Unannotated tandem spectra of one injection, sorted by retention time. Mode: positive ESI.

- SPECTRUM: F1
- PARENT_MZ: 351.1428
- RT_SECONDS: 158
[126.9963:222]
[137.0585:36]
[137.1345:55]
[140.0657:71]
[147.0478:63]
[155.1321:52]
[175.1006:49]
[225.0663:71]
[229.1162:58]
[245.0016:49]
[247.0717:60]
[247.1303:370]
[249.1383:140]
[265.1451:118]
[266.1466:49]
[267.0617:66]
[285.0920:80]
[289.1416:82]
[313.1677:38]
[317.1445:41]
[318.0664:135]
[327.0703:47]
[330.1176:85]
[341.0709:69]
[346.1574:63]
[349.1588:44]
[351.1410:999]

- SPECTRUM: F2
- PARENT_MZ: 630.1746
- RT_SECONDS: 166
[85.0257:48]
[129.0508:52]
[145.0306:34]
[147.0647:62]
[153.0152:324]
[177.0513:137]
[195.0296:37]
[217.9916:32]
[219.0287:62]
[245.0506:37]
[263.0564:28]
[301.0652:31]
[303.0454:47]
[303.0862:999]
[304.0889:103]
[305.0870:63]
[331.1021:83]
[333.0648:32]
[335.0412:35]
[341.0349:67]
[344.0199:30]
[345.0936:33]
[359.0452:68]
[377.0612:107]
[395.0660:72]
[413.1153:73]
[420.1110:26]
[431.1336:32]
[449.1492:170]
[465.1427:192]
[476.1198:266]
[479.1197:34]
[483.1139:58]
[485.1094:27]
[611.1862:47]
[630.1717:389]

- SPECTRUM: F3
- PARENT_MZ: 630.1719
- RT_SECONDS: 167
[85.0243:80]
[129.0531:69]
[135.0607:32]
[147.0590:48]
[150.0616:42]
[151.0369:33]
[153.0150:79]
[171.0281:34]
[177.0517:169]
[195.0287:43]
[219.0178:63]
[245.0414:35]
[251.0186:92]
[263.0487:107]
[303.0874:999]
[304.0898:215]
[326.0107:40]
[331.0637:70]
[331.0890:69]
[359.0447:166]
[369.0974:48]
[377.0498:122]
[395.0575:53]
[413.1244:76]
[431.1347:153]
[448.1328:44]
[449.1404:102]
[450.1549:80]
[465.1322:77]
[476.1154:141]
[477.1187:34]
[508.1714:36]
[578.2061:36]
[611.2047:98]
[612.2085:35]
[630.1669:416]

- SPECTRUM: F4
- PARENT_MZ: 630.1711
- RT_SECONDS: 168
[86.0293:163]
[86.0539:177]
[129.0540:190]
[137.0513:143]
[140.9819:170]
[153.0181:367]
[154.0218:170]
[163.0726:238]
[177.0552:292]
[183.0603:170]
[229.0321:197]
[233.0155:170]
[261.0404:197]
[263.0540:143]
[286.0458:421]
[301.0721:544]
[303.0856:999]
[304.0890:496]
[342.0484:177]
[369.0798:150]
[369.1633:156]
[377.0484:238]
[393.0409:265]
[395.0667:238]
[401.0854:251]
[422.1266:143]
[431.1415:272]
[449.1347:455]
[450.1609:265]
[465.1411:367]
[475.1093:190]
[476.1125:449]
[503.0953:279]
[610.1898:204]
[615.2174:251]
[630.1646:170]

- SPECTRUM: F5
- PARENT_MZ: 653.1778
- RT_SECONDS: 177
[85.0091:40]
[115.0730:46]
[116.8383:26]
[127.0390:67]
[146.0491:49]
[183.0423:28]
[195.1453:39]
[223.1342:67]
[224.1260:42]
[253.0642:35]
[289.0357:28]
[293.0280:40]
[300.0341:46]
[301.0381:32]
[315.0238:28]
[331.0463:60]
[332.0517:251]
[333.0785:58]
[335.7757:35]
[343.1047:33]
[346.9939:28]
[347.0782:999]
[348.0838:126]
[349.0806:84]
[376.9463:56]
[406.9547:39]
[433.1349:42]
[456.1223:42]
[477.2898:35]
[491.0598:32]
[635.1634:35]
[636.1738:30]

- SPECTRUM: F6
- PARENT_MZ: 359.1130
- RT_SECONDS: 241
[133.0110:23]
[137.0163:15]
[145.0265:15]
[162.0645:15]
[162.0959:23]
[163.0736:18]
[165.0170:25]
[165.0572:28]
[181.0640:18]
[183.0271:26]
[183.0768:15]
[199.0619:13]
[213.0855:22]
[235.1523:14]
[238.0655:16]
[255.0611:23]
[270.0869:17]
[281.0482:18]
[286.0788:21]
[297.9945:14]
[298.0831:161]
[299.0613:30]
[299.0782:32]
[302.0743:15]
[314.0341:17]
[315.0835:36]
[317.0172:20]
[326.0813:142]
[327.0835:25]
[329.0476:16]
[329.0692:15]
[343.0840:28]
[344.0906:153]
[345.0846:28]
[357.2014:22]
[359.1145:999]

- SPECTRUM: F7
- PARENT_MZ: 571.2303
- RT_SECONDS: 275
[92.0546:69]
[97.0261:69]
[142.0795:74]
[147.1183:56]
[159.1147:356]
[177.1307:44]
[177.9308:54]
[187.1107:64]
[195.1113:64]
[213.0358:49]
[215.0843:44]
[239.1035:59]
[248.0114:51]
[249.1261:59]
[306.1533:59]
[322.3450:51]
[323.1730:264]
[324.1816:113]
[325.1609:46]
[389.1428:74]
[390.8927:51]
[471.9619:49]
[485.0555:67]
[498.5061:69]
[525.1460:90]
[526.5093:82]
[527.0425:33]
[534.8942:33]
[535.5075:72]
[549.0004:54]
[549.1890:72]
[565.9619:82]
[569.2772:31]
[569.3304:54]
[571.2246:999]

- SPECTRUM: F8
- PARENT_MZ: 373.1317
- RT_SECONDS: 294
[116.0406:127]
[165.0590:40]
[181.0103:23]
[197.0540:28]
[237.0605:40]
[238.0563:58]
[246.9070:69]
[267.0681:77]
[268.0751:26]
[278.9704:37]
[283.0963:39]
[296.0659:46]
[297.0461:51]
[297.9839:33]
[310.0698:39]
[311.0609:42]
[311.0911:35]
[312.8872:32]
[313.1065:46]
[315.0930:98]
[320.9407:35]
[327.0945:118]
[328.0818:47]
[329.1048:150]
[339.0837:113]
[340.0968:63]
[341.0179:30]
[341.0616:23]
[341.1071:106]
[343.0846:376]
[344.0926:65]
[357.1005:102]
[357.1415:21]
[358.1086:148]
[360.1233:53]
[373.1331:999]

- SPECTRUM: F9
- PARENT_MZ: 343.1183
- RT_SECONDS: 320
[97.0662:62]
[143.0887:45]
[168.0454:60]
[181.0142:49]
[199.0213:36]
[214.0499:28]
[253.0825:24]
[254.0885:118]
[255.0892:54]
[256.0700:36]
[267.0645:65]
[268.0414:64]
[281.0749:41]
[282.0858:131]
[284.0708:32]
[285.0739:107]
[296.0765:39]
[297.0665:30]
[297.9404:37]
[298.0804:30]
[299.0913:140]
[300.0843:49]
[302.1051:36]
[309.0705:166]
[310.0852:150]
[311.0550:30]
[311.0968:24]
[311.1224:26]
[312.0746:26]
[313.0691:406]
[314.0504:39]
[314.0818:58]
[325.0677:34]
[327.0855:116]
[328.0934:172]
[343.1207:999]

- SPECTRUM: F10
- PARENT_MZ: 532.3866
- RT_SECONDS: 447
[89.0570:73]
[121.0595:195]
[133.0807:43]
[147.0806:180]
[152.0536:49]
[165.0940:101]
[167.0964:64]
[177.1114:79]
[186.9508:49]
[194.9272:64]
[216.9216:43]
[221.1389:55]
[228.1345:58]
[233.1949:95]
[234.9513:46]
[237.7760:40]
[247.2109:40]
[269.0728:73]
[269.1722:82]
[277.2097:153]
[279.2066:52]
[367.7135:52]
[386.1809:49]
[403.2348:171]
[404.2399:55]
[451.8377:49]
[465.2442:46]
[470.6866:49]
[483.9630:64]
[515.3584:461]
[517.3517:70]
[526.0087:52]
[532.3896:999]

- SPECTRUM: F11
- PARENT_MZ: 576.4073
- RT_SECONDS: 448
[87.0401:568]
[89.0552:706]
[121.0634:706]
[133.0781:637]
[147.0616:327]
[149.0940:258]
[150.0648:482]
[151.0618:379]
[177.0945:620]
[188.0996:585]
[209.1055:276]
[221.1363:241]
[233.1869:861]
[234.1909:689]
[249.1377:293]
[259.2009:345]
[260.1231:241]
[260.8894:241]
[278.2148:345]
[294.1905:482]
[303.1426:448]
[321.2491:362]
[365.2644:534]
[374.2014:413]
[396.2082:207]
[441.6925:276]
[447.2507:293]
[461.9926:362]
[463.0473:448]
[478.9671:276]
[514.2286:258]
[515.8296:413]
[557.6537:207]
[559.3869:999]
[559.6353:672]
[560.3919:345]

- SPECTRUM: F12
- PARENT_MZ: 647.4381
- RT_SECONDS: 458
[89.0558:680]
[121.0632:197]
[131.0690:84]
[133.0842:521]
[147.0764:112]
[149.0961:272]
[165.0899:91]
[175.0975:122]
[177.1122:231]
[178.1291:66]
[188.1711:78]
[191.1252:87]
[209.1252:69]
[220.1288:69]
[221.1314:156]
[233.0680:97]
[233.1337:78]
[233.1714:184]
[233.1938:297]
[234.0736:78]
[234.1872:87]
[235.1044:81]
[239.1372:75]
[277.2177:462]
[279.1618:75]
[321.2442:256]
[363.0174:81]
[365.2719:78]
[404.9559:66]
[420.2307:84]
[536.3339:94]
[555.6660:72]
[567.6780:91]
[584.9865:81]
[645.3945:84]
[647.4422:999]

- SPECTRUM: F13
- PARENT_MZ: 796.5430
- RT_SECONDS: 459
[87.0425:25]
[89.0558:205]
[119.0841:32]
[131.0810:34]
[133.0842:269]
[134.0588:24]
[134.0869:24]
[147.0709:31]
[149.0924:50]
[150.0677:36]
[150.1001:29]
[164.1203:23]
[165.0817:32]
[177.1110:91]
[183.0988:30]
[191.0939:29]
[193.1488:45]
[199.0939:24]
[209.1186:49]
[217.1804:56]
[233.1906:343]
[243.1054:29]
[260.2097:30]
[277.2164:75]
[278.2219:25]
[283.1732:24]
[298.1752:25]
[299.1854:25]
[321.2415:28]
[388.7207:41]
[463.2285:27]
[510.9916:23]
[551.2972:29]
[578.7538:24]
[779.5087:94]
[796.5475:999]

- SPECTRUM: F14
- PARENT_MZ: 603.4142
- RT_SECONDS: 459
[89.0554:56]
[90.0546:56]
[121.0591:328]
[131.0698:73]
[133.0820:404]
[144.0836:79]
[145.0708:59]
[147.0793:182]
[151.0694:70]
[165.0912:154]
[177.1097:135]
[195.0402:76]
[207.0607:76]
[211.1303:160]
[221.1401:255]
[233.1895:140]
[234.1874:67]
[253.1435:59]
[265.1620:140]
[277.2177:541]
[281.1808:62]
[283.1696:59]
[315.1844:70]
[321.2640:59]
[327.2056:59]
[386.9547:84]
[398.2626:70]
[432.2782:65]
[472.8328:56]
[491.2877:143]
[524.0232:70]
[541.3716:70]
[559.3924:62]
[569.9540:67]
[600.3713:65]
[603.4146:999]

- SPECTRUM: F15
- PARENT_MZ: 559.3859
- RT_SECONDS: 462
[87.0414:202]
[89.0537:166]
[95.0744:87]
[133.0839:611]
[144.0753:111]
[149.0913:95]
[151.0579:83]
[165.0900:139]
[177.0991:71]
[177.1136:95]
[183.0982:99]
[221.1443:170]
[231.1697:83]
[233.1934:535]
[234.1841:83]
[239.1493:119]
[254.1456:67]
[259.2096:151]
[277.1400:155]
[277.2091:75]
[277.2281:151]
[327.2093:79]
[329.8910:83]
[365.2652:83]
[395.8708:75]
[399.0494:107]
[408.9142:79]
[409.2533:139]
[427.0338:83]
[432.9008:83]
[447.2611:488]
[494.0119:123]
[515.3635:83]
[516.9855:71]
[537.7686:95]
[559.3894:999]

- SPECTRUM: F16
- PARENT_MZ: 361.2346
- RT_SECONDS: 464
[89.0576:49]
[184.9852:85]
[185.8781:36]
[327.9257:53]
[347.1077:59]
[359.0301:43]
[361.2394:999]

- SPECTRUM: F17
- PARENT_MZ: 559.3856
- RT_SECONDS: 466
[89.0558:691]
[121.0605:194]
[133.0854:522]
[134.0820:144]
[134.1036:164]
[147.0773:199]
[150.0673:154]
[166.0937:104]
[177.1081:184]
[177.2215:179]
[191.0875:114]
[207.1058:104]
[209.1190:149]
[221.1276:253]
[221.1660:114]
[226.1111:164]
[233.1936:259]
[234.1941:214]
[265.1812:199]
[277.2126:442]
[289.9616:124]
[297.0361:164]
[303.2344:114]
[403.1545:114]
[405.1275:159]
[434.9620:139]
[447.2572:189]
[477.8364:134]
[515.3484:109]
[523.1750:159]
[534.7131:139]
[537.3375:144]
[538.3362:114]
[539.3902:129]
[557.8065:139]
[559.3887:999]

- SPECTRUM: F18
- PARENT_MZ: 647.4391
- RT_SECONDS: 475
[87.0418:170]
[89.0544:85]
[124.0772:92]
[132.0866:107]
[133.0847:429]
[134.0847:85]
[146.0878:122]
[147.0758:196]
[167.1107:100]
[175.0921:196]
[177.1111:152]
[233.1697:85]
[233.1913:200]
[235.1499:89]
[247.2190:111]
[253.1376:78]
[277.2171:300]
[321.2443:307]
[322.2504:107]
[322.9764:78]
[336.8810:74]
[363.9463:78]
[409.2968:100]
[426.8072:118]
[448.2508:126]
[483.7690:104]
[488.5825:74]
[499.3640:85]
[511.0247:104]
[515.8425:133]
[520.8774:74]
[535.3084:118]
[536.3223:118]
[537.6240:115]
[640.9116:122]
[647.4435:999]

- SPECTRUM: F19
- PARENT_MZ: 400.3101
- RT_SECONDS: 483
[95.0453:70]
[121.0580:174]
[128.9527:85]
[133.0845:217]
[135.0753:74]
[147.0764:74]
[165.0964:97]
[204.9982:93]
[261.2234:74]
[271.1545:999]
[272.1479:89]
[285.9780:70]
[328.9033:74]
[378.1785:77]
[383.2832:449]
[384.2766:54]
[400.3056:201]

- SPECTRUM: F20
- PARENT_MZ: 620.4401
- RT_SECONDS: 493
[87.0377:30]
[89.0548:105]
[113.1276:37]
[121.0318:16]
[121.0609:15]
[129.0538:15]
[133.0844:142]
[134.0889:18]
[147.0817:35]
[148.0839:19]
[165.0915:53]
[175.1015:32]
[177.1041:44]
[221.1399:15]
[233.1926:116]
[234.1967:34]
[247.1462:16]
[274.1375:17]
[277.2171:182]
[278.2186:27]
[287.1463:26]
[300.1870:15]
[321.2026:18]
[321.2315:25]
[323.1844:18]
[365.2777:15]
[376.1924:15]
[403.2162:19]
[454.8526:20]
[515.3252:15]
[543.9394:16]
[603.3599:23]
[603.4103:186]
[604.4086:37]
[605.3629:15]
[620.4420:999]

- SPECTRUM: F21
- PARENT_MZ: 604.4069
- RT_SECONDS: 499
[87.0412:21]
[89.0544:64]
[103.0512:19]
[121.0541:19]
[131.0698:22]
[133.0816:112]
[147.0774:50]
[149.1052:28]
[161.0786:19]
[164.1147:19]
[177.0878:22]
[177.1130:47]
[191.0986:29]
[205.1038:28]
[206.1087:22]
[211.1165:20]
[219.1287:19]
[233.0208:27]
[233.1949:85]
[235.1977:19]
[239.1549:22]
[271.9729:21]
[277.2145:42]
[321.2426:29]
[322.2707:19]
[328.1516:21]
[364.2460:20]
[365.2711:21]
[409.2234:19]
[436.0456:25]
[448.2620:29]
[469.9160:19]
[477.7549:25]
[491.2807:68]
[559.3767:30]
[604.4059:999]

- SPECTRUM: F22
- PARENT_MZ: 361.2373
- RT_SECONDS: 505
[129.9909:657]
[171.0846:828]
[206.9355:571]
[222.9160:314]
[249.1138:999]
[299.1350:514]
[306.0731:857]
[321.1723:742]

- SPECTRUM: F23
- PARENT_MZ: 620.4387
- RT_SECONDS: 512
[89.0550:95]
[121.0624:32]
[131.0697:34]
[133.0868:110]
[135.1063:19]
[147.0783:34]
[149.0950:17]
[150.0921:18]
[159.1138:23]
[165.0876:29]
[177.1130:24]
[178.1044:17]
[182.9313:17]
[207.1143:19]
[207.1400:26]
[215.0908:24]
[233.1932:116]
[234.1983:33]
[247.2021:19]
[249.9326:27]
[253.1625:21]
[259.2061:29]
[259.9327:22]
[265.1519:20]
[277.2181:184]
[278.2225:40]
[322.2473:22]
[448.8069:27]
[491.2908:41]
[530.0361:21]
[553.3053:22]
[567.4645:18]
[603.4165:254]
[604.4110:84]
[612.5231:26]
[620.4420:999]

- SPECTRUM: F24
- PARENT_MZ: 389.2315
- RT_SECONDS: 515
[89.0587:62]
[158.9222:73]
[270.9724:103]
[315.9731:79]
[343.2046:120]
[387.2252:206]
[387.7275:115]
[389.2323:999]

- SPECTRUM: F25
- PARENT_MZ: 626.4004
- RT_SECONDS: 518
[127.0332:23]
[171.0612:37]
[183.0957:47]
[188.0652:30]
[189.0610:33]
[199.0949:54]
[215.0842:23]
[218.8586:26]
[227.1339:69]
[243.1185:30]
[246.1120:45]
[260.1670:23]
[287.1474:132]
[299.0705:29]
[303.1443:58]
[311.6908:30]
[347.1685:29]
[354.9034:29]
[359.1839:41]
[376.2050:36]
[391.2047:29]
[431.2796:28]
[449.1997:23]
[475.1754:33]
[486.8043:30]
[488.4037:25]
[493.3081:33]
[508.8938:25]
[605.2353:26]
[606.4188:41]
[610.4077:32]
[623.0660:33]
[623.2490:51]
[623.4436:29]
[623.9813:30]
[626.3997:999]

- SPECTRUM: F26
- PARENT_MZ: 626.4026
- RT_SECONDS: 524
[151.0971:32]
[161.1245:23]
[171.0472:36]
[171.0721:33]
[199.0989:66]
[201.1041:25]
[202.0838:23]
[221.1463:15]
[259.1169:20]
[259.1460:46]
[263.1290:38]
[271.1553:33]
[287.1392:21]
[303.1391:29]
[358.2397:28]
[375.1991:58]
[377.8244:29]
[400.7427:33]
[482.1285:28]
[513.7258:23]
[515.3083:19]
[603.9247:29]
[607.4173:17]
[620.2993:16]
[623.3405:21]
[623.4468:34]
[623.4902:15]
[623.7871:23]
[624.4297:17]
[624.8755:30]
[626.4012:999]

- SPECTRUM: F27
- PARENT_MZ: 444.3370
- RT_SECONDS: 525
[87.0330:121]
[89.0529:92]
[113.1386:146]
[121.0606:192]
[133.0784:209]
[147.0809:109]
[163.1109:54]
[165.0935:401]
[175.9988:100]
[176.9370:88]
[177.1124:222]
[188.0570:67]
[227.1329:75]
[233.1926:163]
[237.9841:67]
[252.9360:109]
[263.1292:71]
[268.9860:109]
[271.1466:71]
[277.2053:88]
[295.0316:75]
[301.0785:71]
[315.1808:435]
[316.1858:163]
[317.1816:105]
[352.4265:125]
[420.2348:92]
[426.4734:46]
[427.3085:999]
[428.0866:63]
[428.3051:184]
[430.9691:54]
[435.0121:84]
[442.2149:113]

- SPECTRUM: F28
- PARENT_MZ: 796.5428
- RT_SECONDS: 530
[88.0427:50]
[89.0559:100]
[91.0727:57]
[117.0782:55]
[131.0659:96]
[133.0848:212]
[135.0935:48]
[147.0770:68]
[148.0880:66]
[165.0948:43]
[169.0298:66]
[175.0990:57]
[177.1091:125]
[194.1200:48]
[209.1114:55]
[221.1401:50]
[233.1870:415]
[252.1865:55]
[259.2050:41]
[267.1624:41]
[277.2101:226]
[278.2180:87]
[322.2278:89]
[328.8997:52]
[387.0866:43]
[397.2410:73]
[413.1873:46]
[437.1924:52]
[523.2842:59]
[596.7869:55]
[598.3624:55]
[624.3696:50]
[731.3978:52]
[779.5339:162]
[787.9661:52]
[796.5482:999]

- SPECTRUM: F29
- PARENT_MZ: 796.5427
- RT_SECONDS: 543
[89.0554:149]
[93.0611:18]
[107.0655:22]
[133.0810:44]
[133.0994:37]
[163.0712:17]
[175.0946:35]
[176.1286:17]
[213.1131:15]
[219.9704:15]
[233.1951:25]
[233.2187:25]
[277.2137:89]
[278.2088:33]
[287.1469:15]
[287.8713:15]
[303.1427:25]
[321.2425:57]
[321.2857:15]
[331.1771:21]
[442.8020:16]
[443.2013:20]
[452.8531:20]
[461.2831:20]
[507.2785:25]
[525.7537:25]
[531.2648:15]
[566.2844:18]
[667.3880:29]
[710.1104:21]
[726.1013:21]
[752.0845:15]
[779.5007:71]
[780.5055:61]
[781.5126:15]
[796.5386:999]

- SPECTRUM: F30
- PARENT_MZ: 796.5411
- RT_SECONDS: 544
[89.0565:56]
[121.0417:30]
[121.0609:27]
[133.0821:63]
[134.0956:53]
[147.0817:44]
[148.0773:27]
[150.0631:37]
[159.1113:72]
[165.0873:79]
[166.0873:35]
[177.1167:38]
[183.0958:35]
[191.1064:64]
[213.1090:33]
[216.0946:35]
[221.1417:69]
[233.1863:171]
[234.2137:44]
[259.2032:37]
[270.8727:29]
[271.1600:30]
[277.2115:103]
[278.2159:30]
[321.2488:27]
[322.2497:29]
[447.7270:33]
[453.3483:44]
[523.2708:27]
[708.6937:37]
[708.9510:31]
[716.3428:30]
[746.7594:29]
[779.5075:249]
[780.5260:44]
[796.5385:999]

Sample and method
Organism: Citrus sinensis
Mass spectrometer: maXis 4G
Study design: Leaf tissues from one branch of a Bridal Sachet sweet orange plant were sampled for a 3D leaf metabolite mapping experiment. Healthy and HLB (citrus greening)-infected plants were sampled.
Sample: extract: ethanol (100%); material: leaf
Title: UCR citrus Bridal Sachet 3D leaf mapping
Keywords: citrus, orange, HLB, greening, leaf
